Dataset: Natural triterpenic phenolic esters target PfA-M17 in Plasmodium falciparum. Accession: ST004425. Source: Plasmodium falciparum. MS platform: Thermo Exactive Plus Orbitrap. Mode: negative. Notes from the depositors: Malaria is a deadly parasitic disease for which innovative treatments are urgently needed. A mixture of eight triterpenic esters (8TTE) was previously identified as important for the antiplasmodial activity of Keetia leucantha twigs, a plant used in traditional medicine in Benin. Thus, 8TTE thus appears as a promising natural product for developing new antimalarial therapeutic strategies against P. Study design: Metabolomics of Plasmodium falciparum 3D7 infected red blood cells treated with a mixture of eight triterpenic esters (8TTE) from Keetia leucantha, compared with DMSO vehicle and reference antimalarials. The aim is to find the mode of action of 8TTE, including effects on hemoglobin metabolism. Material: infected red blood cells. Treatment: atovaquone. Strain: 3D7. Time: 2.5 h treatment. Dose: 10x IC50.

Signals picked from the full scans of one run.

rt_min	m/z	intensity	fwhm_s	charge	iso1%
21.37	398.309	1.1e6	8	1	12
21.37	439.353	5.8e5	6	1	25
21.38	297.243	5.4e5	6	-	-
21.39	423.321	3.1e6	7	1	25
21.39	441.332	1.5e6	6	1	25
21.39	412.318	8.8e5	5	1	20
21.39	522.282	5.1e5	6	1	30
21.40	769.676	2.9e6	4	1	46
21.40	495.343	1.3e6	5	1	31
21.40	401.337	9.8e5	5	1	21
21.40	469.400	5.4e5	8	1	23
21.42	834.527	5.1e5	83	-	-
21.43	401.301	3.5e6	8	1	22
21.43	443.348	3.1e6	6	1	26
21.43	418.290	1.1e6	6	-	-
21.43	445.327	1.0e6	6	1	25
21.43	473.322	8.8e5	6	1	28
21.44	582.447	2.5e6	6	1	33
21.44	611.535	9.2e5	5	1	34
21.45	469.436	2.2e6	8	1	29
21.46	317.249	5.7e5	7	-	-
21.48	386.290	7.8e5	8	1	20
21.48	324.254	6.6e5	6	1	20
21.49	481.363	7.3e5	12	1	29
21.50	783.692	2.1e6	5	1	49
21.50	492.404	1.7e6	6	1	30
21.50	346.259	8.9e5	8	1	20
21.50	384.254	6.8e5	5	1	28
21.50	339.301	5.3e5	9	1	20
21.51	272.222	3.1e6	5	1	16
21.52	471.379	2.2e6	8	1	28
21.52	459.335	7.8e5	5	1	31
21.52	383.291	7.8e5	7	1	25
21.52	533.413	2.2e6	6	1	29
21.52	447.335	7.8e5	6	1	25
21.53	488.410	3.7e6	6	-	-
21.53	855.785	2.2e6	5	1	60
21.53	532.417	1.1e6	6	-	-
21.54	254.248	4.2e6	6	1	18
21.54	503.422	8.6e5	5	1	25
21.59	373.270	9.6e5	5	1	18
21.59	522.282	6.5e5	6	1	27
21.59	340.248	5.7e5	6	-	-
21.60	359.291	3.2e6	11	1	20
21.60	338.269	1.0e6	6	1	24
21.60	266.212	5.6e5	7	1	17
21.61	299.269	1.2e6	11	1	20
21.61	286.238	9.9e5	6	1	18
21.63	379.296	5.8e5	7	1	24
21.64	455.421	1.3e6	5	1	30
21.64	459.307	5.7e5	5	1	23
21.65	475.391	3.5e6	5	1	26
21.65	346.240	1.6e6	5	1	17
21.65	519.398	9.1e5	5	1	26
21.65	474.395	8.2e5	5	-	-
21.66	428.312	3.1e6	5	1	23
21.66	435.322	7.4e5	6	1	28
21.66	427.317	6.7e5	12	-	-
21.67	459.335	7.5e5	5	1	26
21.68	411.322	3.8e6	6	1	24
21.68	432.383	6.6e5	10	1	30
21.70	272.222	1.1e6	6	1	18
21.70	469.400	6.9e5	6	1	30
21.71	415.353	1.7e6	5	1	24
21.71	455.384	1.6e6	31	-	-
21.71	438.358	6.8e5	7	1	27
21.73	385.343	2.1e6	5	1	22
21.74	457.400	1.3e6	7	1	28
21.74	452.385	5.3e5	7	1	27
21.76	382.296	7.1e5	6	1	22
21.76	453.369	6.6e5	13	1	28
21.77	485.359	1.9e6	6	1	29
21.77	385.307	1.0e6	6	1	23
21.79	521.395	1.1e6	6	1	34
21.79	484.375	8.3e5	6	1	27
21.80	455.348	7.8e5	7	1	28
21.81	526.458	1.4e6	7	1	33
21.81	441.369	1.2e6	7	1	26
21.81	421.307	5.8e5	7	1	28
21.84	406.343	8.7e5	9	1	26
21.86	334.238	1.3e6	6	1	23
21.86	395.363	5.0e5	6	1	31
21.89	415.353	2.0e6	5	1	25
21.89	498.354	5.9e5	6	1	25
21.90	503.422	6.6e5	6	1	36
21.91	254.248	4.4e6	5	1	17
21.91	488.410	3.1e6	6	-	-
21.91	855.785	2.1e6	4	1	58
21.91	528.473	6.4e5	7	1	35
21.92	533.413	2.0e6	6	1	26
21.92	532.417	1.0e6	6	-	-
21.92	783.692	1.1e6	4	1	47
21.92	765.681	8.1e5	4	1	51
21.92	337.285	5.8e5	6	1	26
21.93	443.348	5.1e5	7	1	29
21.95	391.273	4.0e6	5	1	21
21.96	438.357	1.1e6	7	1	30
21.96	429.332	5.6e5	7	1	25
21.96	429.368	5.1e5	9	1	21
21.97	449.338	1.6e6	5	1	29
